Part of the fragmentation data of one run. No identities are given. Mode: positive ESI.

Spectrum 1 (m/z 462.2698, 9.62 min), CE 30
86.0571	918
88.1117	954
102.1276	999
358.3798	732
453.5537	945

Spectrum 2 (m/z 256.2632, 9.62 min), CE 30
72.9329	186
91.9472	167
114.1202	177
129.8382	150
136.0779	182
256.2633	999

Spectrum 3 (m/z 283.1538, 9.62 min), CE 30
70.3353	724
137.0961	999
156.0851	947
163.3296	954

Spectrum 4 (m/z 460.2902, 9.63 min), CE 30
66.0688	452
88.1123	736
159.0656	999
383.3158	544

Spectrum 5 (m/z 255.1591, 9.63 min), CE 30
106.9924	692
109.1013	850
120.8325	700
143.8699	722
237.1842	999
244.9912	887
247.1485	784

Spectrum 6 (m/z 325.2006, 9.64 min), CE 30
76.0565	871
77.1005	939
117.1408	920
286.9260	935
292.1844	999

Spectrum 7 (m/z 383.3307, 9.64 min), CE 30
51.4705	250
55.8673	297
65.1157	245
81.1501	265
176.6793	245
312.6708	264
383.3308	999

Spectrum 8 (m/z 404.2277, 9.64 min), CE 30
59.0602	410
74.0965	407
88.1119	999
152.0066	376
169.2059	343
323.2220	382

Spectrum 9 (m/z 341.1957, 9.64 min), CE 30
98.8701	835
139.1131	999
209.0775	818
231.1389	736

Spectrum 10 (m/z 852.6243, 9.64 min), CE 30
184.0732	999
286.7776	53
306.9699	49
417.8083	51
794.5795	50

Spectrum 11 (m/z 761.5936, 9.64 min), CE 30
95.0950	226
104.1079	218
125.0717	269
134.8938	220
184.0739	280
234.7501	234
412.8759	258
571.5509	591
572.5564	999

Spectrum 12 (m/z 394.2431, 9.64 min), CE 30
89.2865	778
133.0859	999
140.3400	673
156.6476	758
204.0118	816
211.3302	719
375.6877	819

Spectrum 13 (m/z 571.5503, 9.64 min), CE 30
67.0545	100
69.0701	150
81.0698	186
83.0854	152
85.1013	221
95.0855	282
107.0849	125
109.1010	171
110.1043	84
123.1163	93
133.0856	97
134.8860	73
135.1168	120
272.2968	119
544.2807	88
571.5499	999

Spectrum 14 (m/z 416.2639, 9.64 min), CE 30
73.7519	535
88.1119	999
103.7150	549

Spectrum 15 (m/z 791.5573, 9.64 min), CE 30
184.0723	999
265.9429	199
575.5038	411
608.4738	237

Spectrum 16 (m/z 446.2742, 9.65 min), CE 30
54.9947	438
68.0455	438
75.0613	472
88.1118	999
105.9866	520
284.0664	427
310.9046	451

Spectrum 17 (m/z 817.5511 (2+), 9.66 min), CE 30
184.0725	352
197.8602	56
273.3825	55
601.5221	346
611.5078	73
612.5087	212
633.4876	285
634.4883	999
645.4888	90
758.4788	586
817.5552	559

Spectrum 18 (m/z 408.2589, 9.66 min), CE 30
88.1121	941
249.1281	880
269.2824	955
375.1259	999
380.4447	878

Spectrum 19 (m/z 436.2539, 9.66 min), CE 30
69.4384	257
97.0643	266
110.2048	222
125.7074	212
149.0232	999
167.0347	274
261.4515	278

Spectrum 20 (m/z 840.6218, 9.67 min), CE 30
132.9532	124
184.0734	999
185.0771	174
343.0441	109
395.4759	118
531.2532	108

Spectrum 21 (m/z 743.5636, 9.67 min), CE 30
86.0962	23
124.9996	11
184.0732	999
571.5507	24

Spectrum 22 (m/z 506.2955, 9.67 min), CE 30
88.1122	999
98.4864	611
170.2836	561
227.8429	644

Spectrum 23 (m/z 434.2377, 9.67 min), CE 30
69.9621	571
76.0811	572
88.1120	999
93.0885	631
147.9806	530
277.0676	621

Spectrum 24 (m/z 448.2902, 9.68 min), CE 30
61.6223	340
88.1122	999
88.9433	303
296.3917	312
387.7611	290

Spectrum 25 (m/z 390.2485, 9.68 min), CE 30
56.8085	108
71.0856	159
71.4125	128
79.6821	110
149.0232	999
191.1493	105
275.4505	107

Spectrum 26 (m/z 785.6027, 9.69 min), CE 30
86.0963	42
124.9999	28
184.0732	999
185.0765	317
186.0777	217
187.0812	29
198.9742	17
570.5467	135
591.3922	11

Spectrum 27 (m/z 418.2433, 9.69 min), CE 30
59.0602	512
74.0966	597
88.1119	999
97.0651	706
222.2445	477

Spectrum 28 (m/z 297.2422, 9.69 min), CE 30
62.7936	896
70.0522	910
111.3583	827
121.3817	999
126.2762	913
203.3568	946

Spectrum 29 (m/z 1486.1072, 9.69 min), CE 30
157.1666	33
160.1745	41
163.7933	34
184.0732	999
570.5441	114
571.5527	146
744.5613	67
773.2895	37

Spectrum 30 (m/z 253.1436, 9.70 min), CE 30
93.9838	999
104.1021	932
130.9509	993

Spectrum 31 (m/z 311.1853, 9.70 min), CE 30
123.0799	864
142.9336	826
210.0596	833
286.7233	999

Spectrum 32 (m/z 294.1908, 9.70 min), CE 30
51.5867	925
58.7558	930
105.2619	999
106.6719	854
191.0681	982
275.8079	863

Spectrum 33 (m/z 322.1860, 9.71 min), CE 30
68.7359	891
70.3642	932
88.2275	999
126.2283	958
166.0617	908
180.7826	923
311.8189	944

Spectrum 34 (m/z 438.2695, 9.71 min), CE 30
133.0853	999
233.0963	721
239.1487	934
374.9697	753

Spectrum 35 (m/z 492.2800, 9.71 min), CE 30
91.5834	790
102.1273	999
139.0719	800

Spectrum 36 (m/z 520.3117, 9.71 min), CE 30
99.0437	907
153.2112	828
184.4757	963
206.3448	999
376.2752	881

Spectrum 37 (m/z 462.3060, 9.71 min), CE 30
53.9597	390
88.1121	999
97.0645	390
258.4911	364

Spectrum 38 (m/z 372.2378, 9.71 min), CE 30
53.3468	424
55.2258	344
76.6102	396
80.3708	350
88.1118	999
89.4906	335
368.2581	380

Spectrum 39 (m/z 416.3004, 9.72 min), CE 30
70.9531	451
72.9538	514
78.9810	493
88.1120	999
89.9649	461
99.0072	513
273.7295	514

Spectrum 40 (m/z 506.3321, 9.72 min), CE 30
64.9218	633
67.9888	590
88.1118	999
91.0227	682
124.8360	593
375.3290	740
453.5222	641

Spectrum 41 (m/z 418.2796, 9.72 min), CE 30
74.0967	511
88.1119	999
218.2784	521
389.4641	533
414.3650	533

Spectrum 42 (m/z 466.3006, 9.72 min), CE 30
70.4979	913
89.1561	921
168.0837	901
216.2983	999
261.0938	898

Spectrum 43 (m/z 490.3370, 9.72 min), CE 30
83.0342	664
88.1119	999
240.0722	748
368.2134	663
447.5367	752

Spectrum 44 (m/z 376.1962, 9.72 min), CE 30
88.1117	999
97.0646	471
99.0439	624
173.7866	418

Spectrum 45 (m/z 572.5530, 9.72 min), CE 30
81.0699	301
95.0852	188
480.0406	216
553.2734	214
572.5549	999

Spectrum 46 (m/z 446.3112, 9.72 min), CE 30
59.0604	324
88.1120	999
97.0642	361
279.7478	297

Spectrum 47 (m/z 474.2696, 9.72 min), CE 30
72.5022	714
88.1120	999
89.1724	732
90.8169	763
98.5038	701
131.0025	697
297.6111	808
348.4610	657

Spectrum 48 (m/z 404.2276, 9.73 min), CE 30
85.4744	338
88.1119	999
110.2567	361
138.8238	369
149.2419	355
192.7658	336
222.3297	343

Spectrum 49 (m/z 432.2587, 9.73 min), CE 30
68.4415	303
88.1121	999
99.0438	378
115.9623	293

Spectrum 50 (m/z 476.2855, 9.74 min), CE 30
64.1561	685
73.0850	699
82.7425	757
95.2382	690
130.2513	717
256.3357	999
302.8513	692
398.2119	920
405.5548	746

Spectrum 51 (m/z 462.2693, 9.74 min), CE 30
68.2784	460
78.9165	489
88.1118	999
137.7231	437
277.1920	458

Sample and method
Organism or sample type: Caenorhabditis elegans
MS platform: Thermo Orbitrap ID-X Tribrid
Study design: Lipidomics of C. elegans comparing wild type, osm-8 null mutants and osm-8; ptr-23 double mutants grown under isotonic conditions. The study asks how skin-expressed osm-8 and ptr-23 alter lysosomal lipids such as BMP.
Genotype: osm-8(dr170) mutant
Material: whole worms (day 1 adults)
Time: day 1 adult
Method: positive mode lipidomics, C18
Medium: NGM plates with OP50, 51 mM NaCl
Data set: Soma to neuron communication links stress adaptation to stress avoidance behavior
